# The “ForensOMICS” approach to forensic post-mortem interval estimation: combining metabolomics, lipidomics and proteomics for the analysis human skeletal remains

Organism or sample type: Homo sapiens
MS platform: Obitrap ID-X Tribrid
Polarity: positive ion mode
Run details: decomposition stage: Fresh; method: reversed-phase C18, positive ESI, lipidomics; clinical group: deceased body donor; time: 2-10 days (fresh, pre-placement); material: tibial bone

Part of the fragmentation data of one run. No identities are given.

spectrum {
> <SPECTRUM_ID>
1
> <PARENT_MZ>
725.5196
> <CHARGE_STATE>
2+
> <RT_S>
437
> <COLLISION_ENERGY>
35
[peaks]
126.0998,0.06
133.0855,0.40
136.3125,0.07
147.7758,0.07
173.4546,0.17
173.4637,1.00
177.1118,0.18
191.8945,0.09
200.7366,0.10
221.1389,0.11
230.1540,0.10
243.4307,0.10
299.0923,0.10
304.1337,0.09
313.3470,0.10
397.2444,0.11
746.8856,0.10
751.4744,0.10
782.7520,0.09
}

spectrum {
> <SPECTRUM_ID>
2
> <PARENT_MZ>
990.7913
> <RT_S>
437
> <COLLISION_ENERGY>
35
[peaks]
103.9043,0.54
115.9612,0.74
116.1007,0.75
134.8522,0.87
152.1808,0.72
551.1937,1.00
}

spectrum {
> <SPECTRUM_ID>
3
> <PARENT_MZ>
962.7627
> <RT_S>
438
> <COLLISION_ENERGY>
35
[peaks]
97.0041,0.47
110.1346,0.58
111.0047,0.54
114.0647,0.61
121.1008,0.92
131.9833,0.67
143.9286,0.66
146.0029,0.71
153.9814,0.62
161.8975,0.65
164.1070,0.74
179.8885,0.73
223.0481,0.79
236.9525,0.84
365.0375,0.85
659.1007,1.00
904.6484,0.89
}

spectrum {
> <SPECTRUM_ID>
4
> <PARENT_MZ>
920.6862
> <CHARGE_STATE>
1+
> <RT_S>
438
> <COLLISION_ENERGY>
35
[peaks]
117.9158,0.33
133.0853,0.76
159.1163,0.42
223.8898,0.50
250.2590,0.49
415.0661,0.56
904.6632,1.00
}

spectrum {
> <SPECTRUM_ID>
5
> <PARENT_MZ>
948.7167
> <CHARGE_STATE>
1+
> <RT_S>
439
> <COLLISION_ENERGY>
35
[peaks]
108.0099,0.29
133.0855,1.00
177.1123,0.49
204.9916,0.52
319.9780,0.52
491.4219,0.50
500.0108,0.50
645.3482,0.58
797.4625,0.59
}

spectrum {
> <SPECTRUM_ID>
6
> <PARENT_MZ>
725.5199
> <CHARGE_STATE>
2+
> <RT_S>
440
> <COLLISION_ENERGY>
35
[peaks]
131.0698,0.09
133.0856,1.00
134.0890,0.11
173.4591,0.70
175.0962,0.07
177.1118,0.48
199.1251,0.12
221.1377,0.21
229.6511,0.06
265.1632,0.10
309.1900,0.15
341.3416,0.07
342.3465,0.08
353.2165,0.11
378.8053,0.06
385.3663,0.08
400.0605,0.06
441.2712,0.06
497.4103,0.07
717.5094,0.10
718.0122,0.14
734.5167,0.08
855.5161,0.08
920.0934,0.06
1169.8505,0.09
1170.8558,0.09
1213.8744,0.09
1258.9279,0.07
}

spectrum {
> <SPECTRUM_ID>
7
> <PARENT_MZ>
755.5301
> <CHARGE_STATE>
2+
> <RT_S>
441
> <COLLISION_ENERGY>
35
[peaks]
133.0855,0.38
141.6855,0.05
145.6257,0.04
146.9813,0.84
173.4621,0.55
177.1120,0.11
178.1506,0.05
211.5200,0.05
221.1379,0.08
243.1505,0.05
245.8882,0.05
248.8222,0.04
249.5843,0.05
303.2034,0.06
309.1906,0.05
369.3513,0.14
376.0238,0.05
395.3790,0.07
441.2350,0.09
531.7191,0.05
551.5029,0.57
573.4836,0.69
644.3972,0.06
697.4768,1.00
736.3138,0.05
906.6094,0.06
1227.8284,0.06
1301.1385,0.06
}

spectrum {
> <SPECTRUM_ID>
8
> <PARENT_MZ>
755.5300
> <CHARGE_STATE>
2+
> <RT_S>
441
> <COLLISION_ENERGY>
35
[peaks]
131.3465,0.02
133.0856,0.04
138.1703,0.02
146.9048,0.03
146.9813,0.24
148.4931,0.02
166.9731,0.03
173.4582,0.49
173.4677,0.08
184.0729,0.43
202.8001,0.03
206.0459,0.03
219.5158,0.03
268.8729,0.03
282.1544,0.04
306.7477,0.03
327.7081,0.04
420.1873,0.04
551.5045,0.04
552.5055,0.13
573.4819,0.04
574.4882,0.16
697.4825,0.03
698.4809,0.27
757.5523,1.00
757.6182,0.05
962.6848,0.04
1176.6578,0.04
}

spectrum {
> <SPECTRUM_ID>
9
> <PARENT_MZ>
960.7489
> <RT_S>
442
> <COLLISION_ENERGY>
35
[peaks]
96.8619,0.34
96.9337,0.33
115.0190,0.52
145.1759,0.47
146.9811,0.78
190.7824,0.50
198.8483,0.51
203.9741,0.55
306.3314,0.67
474.0039,0.68
533.3702,0.68
756.5504,1.00
940.9523,0.69
}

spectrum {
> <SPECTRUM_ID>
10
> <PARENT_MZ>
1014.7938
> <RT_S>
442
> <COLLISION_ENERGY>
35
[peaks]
159.8961,1.00
265.9657,0.84
287.2422,0.80
352.1725,0.81
442.3730,0.83
468.1093,0.92
}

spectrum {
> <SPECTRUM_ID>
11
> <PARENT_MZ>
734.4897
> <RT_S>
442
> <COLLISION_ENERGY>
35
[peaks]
86.0962,0.05
124.9996,0.05
184.0730,1.00
734.4891,0.02
}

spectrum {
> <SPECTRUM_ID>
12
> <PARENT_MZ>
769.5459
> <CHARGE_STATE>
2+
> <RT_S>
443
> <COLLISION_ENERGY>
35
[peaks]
133.0855,1.00
173.4550,0.13
173.4641,0.39
177.1117,0.50
184.0730,0.40
221.1379,0.25
229.6517,0.07
265.1638,0.12
283.1747,0.09
309.1901,0.10
341.3411,0.19
353.2170,0.14
385.3679,0.18
397.2434,0.07
761.0328,0.10
761.5339,0.16
769.5475,0.33
828.5150,0.09
960.5899,0.08
961.5925,0.07
1005.6193,0.07
1092.6721,0.08
1125.8346,0.07
1136.7015,0.07
1257.8990,0.08
1300.9294,0.08
1344.9435,0.10
1345.9559,0.08
}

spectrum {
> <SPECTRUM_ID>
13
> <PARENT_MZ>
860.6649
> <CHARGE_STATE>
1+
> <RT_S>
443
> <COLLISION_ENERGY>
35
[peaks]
117.0908,0.35
131.8339,0.34
133.0855,0.91
151.8036,0.31
159.0221,0.30
177.1114,0.48
184.0730,0.63
220.7766,0.34
224.1187,0.42
243.0869,0.38
278.1861,0.37
418.7647,0.43
453.8066,0.48
605.1118,0.38
654.9218,0.41
844.6440,1.00
}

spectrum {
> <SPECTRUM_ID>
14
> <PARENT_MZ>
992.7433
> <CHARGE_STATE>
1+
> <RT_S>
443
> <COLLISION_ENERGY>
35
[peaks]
111.1167,0.32
126.9348,0.30
133.0854,1.00
141.0528,0.31
157.1083,0.33
177.1121,0.49
261.2726,0.44
261.9959,0.49
378.4511,0.47
589.2960,0.48
}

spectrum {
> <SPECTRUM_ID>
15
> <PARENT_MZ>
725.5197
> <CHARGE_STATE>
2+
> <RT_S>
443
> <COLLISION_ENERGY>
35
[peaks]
133.0855,1.00
134.0889,0.12
140.2183,0.08
173.4575,0.80
173.4670,0.29
175.0961,0.08
177.1117,0.50
199.1252,0.08
207.6381,0.10
221.1378,0.21
222.5784,0.08
244.9733,0.08
265.1637,0.11
309.1907,0.12
341.3403,0.18
353.2178,0.09
385.3674,0.09
581.8572,0.08
591.3654,0.10
613.1649,0.09
637.0525,0.11
650.2831,0.08
717.5054,0.17
718.0073,0.14
993.7466,0.12
1037.7740,0.12
1169.8674,0.12
1213.8777,0.18
}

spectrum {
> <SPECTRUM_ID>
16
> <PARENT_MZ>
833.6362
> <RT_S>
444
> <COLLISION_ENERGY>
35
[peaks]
89.0594,0.36
96.9112,0.11
107.0779,0.13
128.0974,0.13
133.0854,0.31
158.0662,0.15
175.9236,0.16
184.0725,0.31
200.0134,0.17
251.1711,0.19
271.1904,0.22
283.2763,0.17
347.7848,0.19
417.0882,0.21
477.3417,0.22
549.2941,0.27
799.8267,0.21
833.6374,1.00
}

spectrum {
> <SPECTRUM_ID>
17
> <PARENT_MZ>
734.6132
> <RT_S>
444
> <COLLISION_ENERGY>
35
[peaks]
86.0961,0.07
124.9995,0.07
184.0729,1.00
185.0763,0.03
186.0772,0.03
}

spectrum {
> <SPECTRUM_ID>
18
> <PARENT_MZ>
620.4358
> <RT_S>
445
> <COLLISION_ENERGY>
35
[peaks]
81.0696,0.14
83.8740,0.14
87.0438,0.28
89.0594,0.70
107.9370,0.15
121.0645,0.32
133.0854,0.52
163.9910,0.14
165.0904,0.22
177.1116,0.22
227.2002,0.67
233.1893,0.32
241.2170,0.17
277.2156,0.78
464.1639,0.16
603.4091,0.41
620.4393,1.00
}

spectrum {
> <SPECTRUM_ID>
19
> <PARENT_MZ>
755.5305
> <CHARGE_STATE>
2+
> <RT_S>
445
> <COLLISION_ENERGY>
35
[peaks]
133.0855,0.65
135.1165,0.10
146.9814,1.00
147.1163,0.08
147.3344,0.09
147.3451,0.09
147.3545,0.22
147.3642,0.14
147.3748,0.11
173.4538,0.12
173.4632,0.52
177.1118,0.29
184.0729,0.36
199.1248,0.08
217.0387,0.08
285.4649,0.08
369.3521,0.67
375.9476,0.09
551.5029,0.62
571.5267,0.09
572.5253,0.15
573.4839,0.85
573.5323,0.29
697.4760,0.78
697.5278,0.21
817.3149,0.08
908.8665,0.09
1474.7856,0.10
}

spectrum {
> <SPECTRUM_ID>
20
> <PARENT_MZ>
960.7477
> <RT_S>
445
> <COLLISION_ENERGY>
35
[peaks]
99.1124,0.31
109.8722,0.31
125.9920,0.47
141.0789,0.50
163.1655,0.48
190.1897,0.53
293.2125,0.83
368.7640,0.68
570.5211,1.00
611.2799,0.76
627.0106,0.75
}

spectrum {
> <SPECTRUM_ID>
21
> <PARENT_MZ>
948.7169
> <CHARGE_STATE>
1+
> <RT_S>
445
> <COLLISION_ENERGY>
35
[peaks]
110.9881,0.11
133.0856,0.50
133.9638,0.12
135.1702,0.13
193.9661,0.14
201.1238,0.15
269.3244,0.14
313.0144,0.15
338.2735,0.15
369.6681,0.16
411.7586,0.16
637.4774,0.21
694.5090,0.16
713.0198,0.19
753.5861,0.27
765.5696,0.17
840.2760,0.17
861.6176,1.00
870.1760,0.18
878.7338,0.17
931.6923,0.24
932.6942,0.20
}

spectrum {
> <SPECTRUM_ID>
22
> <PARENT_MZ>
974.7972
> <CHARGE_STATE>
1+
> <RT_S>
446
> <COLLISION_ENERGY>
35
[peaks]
118.0404,0.20
156.9698,0.25
212.9899,0.34
220.9212,0.26
256.0374,0.32
294.2154,0.33
326.9969,0.35
363.7856,0.33
475.8188,0.30
550.7076,0.29
611.4674,0.38
629.4766,0.45
678.5745,0.27
694.6210,0.36
709.1609,0.28
753.5967,0.44
811.6434,0.49
875.7110,0.60
893.7190,1.00
893.9381,0.40
}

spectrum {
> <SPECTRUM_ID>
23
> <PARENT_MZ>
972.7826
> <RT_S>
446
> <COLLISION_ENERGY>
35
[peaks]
104.9634,0.28
108.8506,0.38
123.9173,0.33
175.1184,0.41
259.1090,0.48
293.2113,0.83
307.7148,0.50
460.1071,0.55
487.5661,0.53
498.7474,0.49
510.1341,0.55
518.6038,0.53
627.4594,1.00
676.9182,0.52
875.7079,0.83
}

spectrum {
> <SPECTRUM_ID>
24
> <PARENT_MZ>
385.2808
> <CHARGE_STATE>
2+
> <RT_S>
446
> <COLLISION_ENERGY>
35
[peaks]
86.0961,0.07
129.5238,0.09
138.5297,0.07
147.3384,0.06
147.3471,0.08
147.3574,0.17
147.3678,0.09
147.3771,0.07
166.0094,0.05
173.4633,0.40
180.3375,0.06
180.9567,0.12
181.8158,0.06
198.9673,0.20
252.1376,0.06
252.6413,0.08
264.2677,0.16
269.3581,0.07
286.5088,0.06
306.4569,0.07
324.3259,0.21
335.8833,0.07
376.2748,0.46
376.7759,0.11
385.2826,1.00
446.2327,0.08
568.4749,0.10
672.4816,0.07
}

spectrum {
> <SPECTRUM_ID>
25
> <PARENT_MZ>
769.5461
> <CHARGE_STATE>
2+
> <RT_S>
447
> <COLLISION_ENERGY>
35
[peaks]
133.0856,0.96
163.4449,0.08
173.4623,1.00
177.1118,0.34
184.0730,0.20
199.1251,0.08
221.1377,0.28
229.6517,0.12
230.6744,0.08
258.2019,0.08
265.1649,0.09
309.1916,0.09
313.2102,0.08
341.3415,0.17
357.6644,0.08
385.3691,0.14
438.0201,0.08
480.0779,0.08
710.4851,0.14
761.5392,0.19
769.5537,0.35
960.5984,0.10
1004.6182,0.14
1005.6157,0.08
1092.6725,0.09
1168.8378,0.11
1345.9543,0.16
1424.8035,0.08
}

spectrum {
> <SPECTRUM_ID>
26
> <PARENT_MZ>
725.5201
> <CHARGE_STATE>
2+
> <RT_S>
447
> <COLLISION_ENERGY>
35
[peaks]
131.0702,0.07
133.0855,0.63
134.0891,0.13
144.8107,0.05
153.9750,0.06
173.4597,1.00
174.6727,0.06
177.1118,0.35
212.7169,0.07
221.1383,0.09
240.6051,0.07
265.3226,0.07
324.5488,0.07
341.3403,0.09
342.3465,0.09
346.5391,0.09
353.2178,0.08
356.2399,0.07
363.1765,0.07
575.5040,0.08
575.9355,0.07
709.6102,0.17
718.0073,0.21
727.0219,0.10
727.5682,0.09
759.0139,0.08
861.0930,0.08
1170.8472,0.09
}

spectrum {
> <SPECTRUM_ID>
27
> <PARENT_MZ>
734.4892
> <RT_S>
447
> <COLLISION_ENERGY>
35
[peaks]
86.0961,0.06
89.0594,0.03
124.9995,0.06
133.0856,0.03
184.0730,1.00
185.0765,0.10
186.0774,0.05
734.4949,0.02
}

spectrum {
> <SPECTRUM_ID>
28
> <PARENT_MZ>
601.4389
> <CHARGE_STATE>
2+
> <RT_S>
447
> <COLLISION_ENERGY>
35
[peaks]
117.0907,0.08
133.0855,1.00
134.0890,0.22
173.4542,0.20
173.4637,0.84
177.1117,0.39
199.1247,0.14
221.1379,0.22
221.6395,0.10
283.1745,0.12
357.3352,0.09
370.3564,0.15
371.2289,0.08
397.2424,0.07
406.3010,0.15
416.2569,0.12
417.2599,0.13
549.7090,0.08
558.5135,0.08
561.4847,0.07
585.4479,0.11
672.0175,0.08
740.4643,0.12
838.5801,0.08
873.5353,0.08
882.1570,0.09
921.6882,0.09
962.0112,0.08
}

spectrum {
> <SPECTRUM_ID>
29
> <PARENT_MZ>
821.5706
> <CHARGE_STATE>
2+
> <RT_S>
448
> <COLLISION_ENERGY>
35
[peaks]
141.5999,0.07
165.9691,0.07
173.4555,0.64
173.4651,0.87
174.4621,0.08
182.2592,0.08
184.0732,0.09
215.1714,0.08
221.1380,0.08
293.6119,0.09
319.9190,0.09
571.5229,0.41
695.5165,0.40
754.5896,1.00
755.5907,0.18
898.2396,0.13
1084.3427,0.10
1087.1224,0.10
}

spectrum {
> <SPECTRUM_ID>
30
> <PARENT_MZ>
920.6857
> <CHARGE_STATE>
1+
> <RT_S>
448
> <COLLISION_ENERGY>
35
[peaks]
96.9196,0.29
98.9423,0.29
117.0913,0.37
119.8651,0.42
120.0872,0.35
133.0855,0.96
136.8404,0.47
150.0538,0.43
263.2940,0.60
435.8177,0.81
460.3524,0.61
461.7365,0.53
528.8004,0.58
833.5806,1.00
}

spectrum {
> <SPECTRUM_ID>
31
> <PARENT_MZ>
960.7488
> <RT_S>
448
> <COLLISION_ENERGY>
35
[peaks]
102.0491,0.45
127.8927,0.60
225.8771,0.81
262.7362,0.84
325.2186,0.87
618.4485,1.00
898.0898,0.96
938.2432,0.97
945.1642,0.96
}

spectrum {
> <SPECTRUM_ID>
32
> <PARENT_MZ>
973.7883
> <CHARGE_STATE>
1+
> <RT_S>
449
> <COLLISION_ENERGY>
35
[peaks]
99.9321,0.27
103.0336,0.29
116.0774,0.35
117.1047,0.34
161.1448,0.42
163.2023,0.40
238.8619,0.46
339.2890,0.78
415.4848,0.53
579.5160,0.70
599.5018,0.86
615.4949,0.61
629.4756,0.67
639.1689,0.56
753.5896,0.94
893.7258,1.00
}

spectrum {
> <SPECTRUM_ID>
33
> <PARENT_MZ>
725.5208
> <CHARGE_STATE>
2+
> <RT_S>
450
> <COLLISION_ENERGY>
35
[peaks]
133.0856,1.00
134.0889,0.10
140.5030,0.07
173.4554,0.43
173.4650,0.73
177.1118,0.40
191.2134,0.08
191.7645,0.09
211.1485,0.09
213.8004,0.09
215.5411,0.08
221.1379,0.30
251.6645,0.13
268.6194,0.09
283.1738,0.09
326.9220,0.09
341.3414,0.21
353.2167,0.11
355.7924,0.14
385.3679,0.11
632.7215,0.09
717.5071,0.18
725.5165,0.26
855.5090,0.11
872.5445,0.09
916.5670,0.08
960.5863,0.15
1131.0950,0.09
}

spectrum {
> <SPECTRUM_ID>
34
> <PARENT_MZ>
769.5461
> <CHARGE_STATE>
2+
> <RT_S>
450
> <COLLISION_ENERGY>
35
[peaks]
133.0856,0.88
134.0886,0.07
135.6977,0.06
142.7117,0.07
173.4612,1.00
177.1119,0.41
199.1249,0.10
206.9272,0.08
219.1230,0.08
221.1381,0.24
239.3559,0.06
253.0389,0.08
265.1629,0.07
334.0584,0.08
341.3419,0.20
353.2201,0.08
397.2424,0.09
447.1808,0.08
635.3928,0.11
761.0298,0.15
761.5350,0.15
767.4614,0.09
769.5430,0.19
915.5007,0.10
1169.8538,0.10
1187.7428,0.08
1257.9156,0.10
1300.9166,0.09
}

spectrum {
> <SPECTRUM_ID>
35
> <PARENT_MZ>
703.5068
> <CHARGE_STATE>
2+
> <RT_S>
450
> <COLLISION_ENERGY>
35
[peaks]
133.0856,0.83
134.0888,0.09
173.4595,1.00
177.1118,0.27
178.1152,0.10
184.0730,0.91
185.0766,0.08
216.5917,0.08
221.1378,0.13
221.6385,0.08
225.4831,0.08
243.1509,0.11
274.2432,0.07
283.1752,0.08
297.7273,0.07
305.5487,0.08
325.6841,0.08
353.2164,0.08
382.3150,0.08
535.3787,0.08
687.5139,0.12
705.0118,0.10
705.5023,0.10
724.0669,0.09
889.2244,0.09
1126.8181,0.10
1237.6810,0.09
1345.2357,0.09
}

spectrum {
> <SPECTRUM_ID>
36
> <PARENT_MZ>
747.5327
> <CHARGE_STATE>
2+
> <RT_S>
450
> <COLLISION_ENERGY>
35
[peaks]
131.0699,0.05
133.0856,0.51
134.0889,0.10
139.2613,0.05
161.1172,0.05
171.1030,0.05
172.3531,0.05
173.4624,1.00
177.1119,0.20
178.1148,0.05
184.0730,0.05
199.1245,0.06
204.9868,0.06
210.3255,0.05
216.4729,0.06
221.1385,0.09
222.7019,0.06
236.5251,0.05
341.3416,0.06
344.6560,0.07
385.3683,0.07
451.3064,0.09
524.0034,0.06
731.5387,0.12
749.5284,0.09
806.2995,0.06
896.1779,0.06
}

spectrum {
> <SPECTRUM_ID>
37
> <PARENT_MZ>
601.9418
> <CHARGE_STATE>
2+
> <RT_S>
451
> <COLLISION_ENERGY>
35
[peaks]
126.3111,0.06
127.6603,0.06
133.0856,0.40
144.1329,0.07
144.5221,0.07
173.4570,1.00
173.4664,0.49
173.6454,0.08
177.1115,0.13
181.8950,0.09
252.0542,0.08
274.8639,0.07
311.8723,0.07
336.3255,0.58
416.2560,0.11
752.5701,0.10
823.7985,0.10
872.0190,0.09
933.3893,0.10
1047.8929,0.12
1048.9467,0.09
}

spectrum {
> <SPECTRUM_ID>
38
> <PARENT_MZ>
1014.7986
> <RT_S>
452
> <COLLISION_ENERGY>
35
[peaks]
109.9184,0.55
110.1440,0.51
135.8912,0.78
150.9536,0.75
180.0714,0.74
222.2560,0.85
245.0356,0.97
269.2776,0.82
452.6683,1.00
566.2134,0.91
698.8041,0.97
}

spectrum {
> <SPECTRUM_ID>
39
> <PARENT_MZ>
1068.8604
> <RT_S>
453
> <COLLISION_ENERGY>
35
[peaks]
129.8548,0.54
142.8852,0.56
153.9193,0.86
162.0922,0.59
416.9717,0.83
630.4271,0.93
658.5962,0.87
969.2208,1.00
975.7110,0.97
}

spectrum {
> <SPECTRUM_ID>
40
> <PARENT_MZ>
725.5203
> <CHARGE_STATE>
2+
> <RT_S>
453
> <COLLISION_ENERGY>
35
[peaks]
133.0855,0.87
134.0894,0.14
147.3315,0.16
147.3405,0.17
147.3507,0.18
147.3615,0.48
147.3718,0.14
147.3813,0.18
159.6316,0.14
165.8729,0.12
167.9984,0.11
173.4603,1.00
175.0963,0.12
177.1117,0.47
178.0615,0.12
199.6257,0.13
236.4757,0.15
310.9260,0.15
337.2729,0.19
362.6573,0.12
368.1008,0.13
381.4930,0.15
613.4109,0.14
618.4904,0.15
816.9775,0.14
939.9924,0.14
1006.6304,0.27
1126.8271,0.16
}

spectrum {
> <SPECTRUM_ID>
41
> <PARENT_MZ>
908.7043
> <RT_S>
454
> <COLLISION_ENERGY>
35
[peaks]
106.0419,0.09
114.1103,0.10
133.0857,0.29
136.8958,0.10
162.8234,0.13
172.8666,0.13
177.1109,0.16
192.0962,0.14
226.1912,0.15
271.1039,0.16
283.2617,0.15
314.6642,0.15
364.0699,0.16
440.8994,0.14
494.5367,0.18
908.7018,1.00
}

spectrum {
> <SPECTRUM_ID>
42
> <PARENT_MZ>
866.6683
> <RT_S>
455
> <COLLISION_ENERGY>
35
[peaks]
133.0857,1.00
152.9199,0.40
159.9729,0.39
162.9259,0.38
176.1743,0.49
406.8522,0.55
444.9762,0.59
680.9568,0.55
799.3554,0.50
}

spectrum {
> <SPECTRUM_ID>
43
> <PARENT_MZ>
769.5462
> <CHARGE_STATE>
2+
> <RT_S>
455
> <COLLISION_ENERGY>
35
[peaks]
133.0855,1.00
134.0890,0.08
173.4571,0.45
173.4667,0.19
175.0959,0.10
177.1116,0.68
199.1250,0.12
221.1380,0.31
243.1511,0.07
251.6648,0.08
265.1644,0.09
309.1891,0.07
327.1993,0.08
341.3415,0.13
353.2177,0.12
385.3674,0.10
761.0297,0.07
761.5319,0.13
769.5448,0.26
916.5660,0.06
992.7461,0.06
1048.6449,0.07
1080.8036,0.08
1125.8262,0.07
1136.6885,0.08
1168.8463,0.06
1212.8734,0.11
1257.9104,0.09
}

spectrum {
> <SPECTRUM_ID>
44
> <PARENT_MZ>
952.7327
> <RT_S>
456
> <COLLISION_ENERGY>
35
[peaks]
103.0049,0.03
110.9313,0.03
113.0595,0.03
118.9711,0.03
133.0853,0.05
134.9711,0.03
135.1164,0.04
162.9022,0.04
181.1298,0.04
181.9890,0.04
184.7986,0.05
264.0795,0.05
283.2624,0.06
299.2563,0.10
300.2605,0.06
316.0473,0.04
323.3402,0.04
368.3253,0.07
416.1307,0.04
570.8340,0.05
592.5338,0.05
595.6756,0.04
615.6849,0.04
778.4774,0.04
952.7260,1.00
}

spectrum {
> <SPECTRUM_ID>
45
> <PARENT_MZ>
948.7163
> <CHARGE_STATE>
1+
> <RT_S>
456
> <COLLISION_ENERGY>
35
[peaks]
133.0854,0.77
163.0161,0.27
165.2076,0.18
177.1117,0.34
213.2492,0.23
342.0079,0.27
344.8874,0.28
371.8902,0.24
412.0833,0.25
547.2969,0.26
637.4781,0.30
861.6185,1.00
931.6964,0.44
932.6909,0.67
}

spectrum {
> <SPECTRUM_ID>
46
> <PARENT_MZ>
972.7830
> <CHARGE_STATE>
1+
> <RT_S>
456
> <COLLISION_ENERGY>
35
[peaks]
110.0493,0.13
145.1883,0.15
147.1019,0.16
161.1756,0.18
179.1429,0.22
242.8685,0.21
261.2209,0.26
264.2672,0.28
277.2164,0.35
293.2096,0.37
426.0941,0.26
597.4874,0.39
599.5030,0.22
615.4967,1.00
627.4598,0.81
676.1129,0.22
682.2953,0.25
695.3313,0.22
791.8456,0.27
875.7068,0.51
891.7115,0.25
}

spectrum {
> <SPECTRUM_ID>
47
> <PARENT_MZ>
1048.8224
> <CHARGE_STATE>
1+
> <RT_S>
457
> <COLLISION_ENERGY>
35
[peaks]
141.9437,0.04
200.1403,0.05
309.2783,1.00
347.8549,0.05
403.4025,0.05
494.5950,0.05
1048.8202,0.28
}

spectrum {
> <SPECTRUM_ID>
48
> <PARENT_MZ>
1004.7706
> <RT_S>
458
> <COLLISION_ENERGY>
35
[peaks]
102.0663,0.35
117.8719,0.38
142.0570,0.52
200.9642,0.59
231.7540,0.59
278.0275,0.64
399.4178,0.62
431.9964,0.58
514.4830,0.64
1004.7752,1.00
}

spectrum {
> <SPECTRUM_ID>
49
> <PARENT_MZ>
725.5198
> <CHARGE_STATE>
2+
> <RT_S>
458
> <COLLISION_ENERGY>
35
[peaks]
126.9368,0.07
127.5155,0.06
132.1553,0.07
133.0423,0.08
133.0477,0.07
133.0855,0.55
133.9884,0.07
173.4573,1.00
173.4667,0.34
177.1117,0.19
191.8304,0.09
199.1239,0.10
217.3464,0.10
220.5482,0.10
221.1379,0.16
243.6517,0.12
274.6985,0.12
289.0396,0.09
333.3818,0.09
383.5422,0.10
385.3673,0.15
398.5190,0.10
412.9110,0.10
717.5078,0.16
725.5228,0.19
869.7197,0.11
1281.6575,0.10
}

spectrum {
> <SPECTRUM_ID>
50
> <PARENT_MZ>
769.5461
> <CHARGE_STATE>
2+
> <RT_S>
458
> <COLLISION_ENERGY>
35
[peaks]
131.0698,0.07
131.8158,0.06
132.2520,0.05
133.0856,0.76
157.6640,0.06
168.8076,0.06
173.1461,0.06
173.4627,1.00
177.1120,0.43
213.0408,0.08
221.1379,0.13
229.6529,0.08
279.3798,0.08
288.5024,0.07
298.0750,0.08
340.5189,0.08
341.3416,0.08
385.3675,0.09
392.1025,0.07
410.5481,0.07
495.6241,0.08
515.9307,0.09
631.9763,0.08
639.4977,0.08
767.4625,0.08
769.5449,0.15
1048.6508,0.08
1257.9038,0.10
}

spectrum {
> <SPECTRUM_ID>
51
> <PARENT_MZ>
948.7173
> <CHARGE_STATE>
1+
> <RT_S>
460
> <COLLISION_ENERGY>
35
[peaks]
117.0905,0.42
133.0857,0.77
134.0893,0.30
177.1119,0.47
190.9435,0.28
238.8938,0.41
249.2052,0.33
301.3512,0.33
666.9354,0.42
861.6176,1.00
916.7307,0.39
931.6984,0.75
932.6882,0.70
}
